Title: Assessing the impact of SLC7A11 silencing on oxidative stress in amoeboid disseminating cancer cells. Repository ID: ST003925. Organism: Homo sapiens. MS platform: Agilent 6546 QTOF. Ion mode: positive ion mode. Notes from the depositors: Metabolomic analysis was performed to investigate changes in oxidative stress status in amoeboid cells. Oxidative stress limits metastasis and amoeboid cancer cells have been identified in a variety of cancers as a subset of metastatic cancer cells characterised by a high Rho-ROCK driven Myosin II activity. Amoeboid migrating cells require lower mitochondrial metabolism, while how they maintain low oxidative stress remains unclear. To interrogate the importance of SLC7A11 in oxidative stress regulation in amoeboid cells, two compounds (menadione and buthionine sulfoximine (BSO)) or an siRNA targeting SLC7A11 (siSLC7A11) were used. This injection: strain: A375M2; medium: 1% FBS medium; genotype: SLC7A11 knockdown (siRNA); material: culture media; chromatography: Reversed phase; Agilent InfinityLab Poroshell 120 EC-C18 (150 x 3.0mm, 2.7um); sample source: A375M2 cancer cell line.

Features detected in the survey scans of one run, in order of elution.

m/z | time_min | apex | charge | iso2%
795.199 | 9.54 | 1.3e4 | - | -
141.065 | 9.54 | 1.1e4 | - | -
659.006 | 9.54 | 1.0e4 | - | -
794.399 | 9.54 | 8.8e3 | 1 | -
658.837 | 9.54 | 7.9e3 | - | -
992.747 | 9.54 | 7.3e3 | - | -
958.241 | 9.54 | 6.4e3 | - | -
957.874 | 9.54 | 6.3e3 | - | -
312.098 | 9.54 | 6.0e3 | - | -
662.504 | 9.54 | 5.4e3 | - | -
155.117 | 9.56 | 2.5e4 | - | -
143.080 | 9.56 | 2.4e4 | - | -
790.804 | 9.56 | 1.7e4 | - | -
996.317 | 9.56 | 1.6e4 | - | -
790.003 | 9.56 | 1.2e4 | - | -
215.137 | 9.56 | 1.0e4 | - | -
1316.664 | 9.56 | 8.3e3 | - | -
287.095 | 9.56 | 8.2e3 | - | -
1317.002 | 9.56 | 7.6e3 | - | -
155.080 | 9.56 | 7.5e3 | - | -
1316.340 | 9.56 | 7.0e3 | - | -
432.276 | 9.56 | 6.6e3 | - | -
281.078 | 9.56 | 6.3e3 | - | -
290.100 | 9.56 | 6.2e3 | - | -
179.116 | 9.56 | 5.7e3 | - | -
958.487 | 9.56 | 5.6e3 | - | -
169.132 | 9.58 | 2.5e4 | - | -
559.184 | 9.58 | 1.2e4 | - | -
124.074 | 9.58 | 1.1e4 | - | -
184.041 | 9.58 | 7.9e3 | - | -
295.072 | 9.58 | 6.8e3 | - | -
453.205 | 9.58 | 5.6e3 | - | -
1335.272 | 9.59 | 2.7e4 | 1 | 37
202.051 | 9.59 | 1.7e4 | - | -
198.101 | 9.59 | 9.1e3 | - | -
1297.325 | 9.59 | 8.9e3 | 1 | -
555.218 | 9.59 | 7.9e3 | - | -
199.106 | 9.59 | 7.1e3 | - | -
286.072 | 9.59 | 5.9e3 | - | -
227.100 | 9.61 | 2.1e4 | - | -
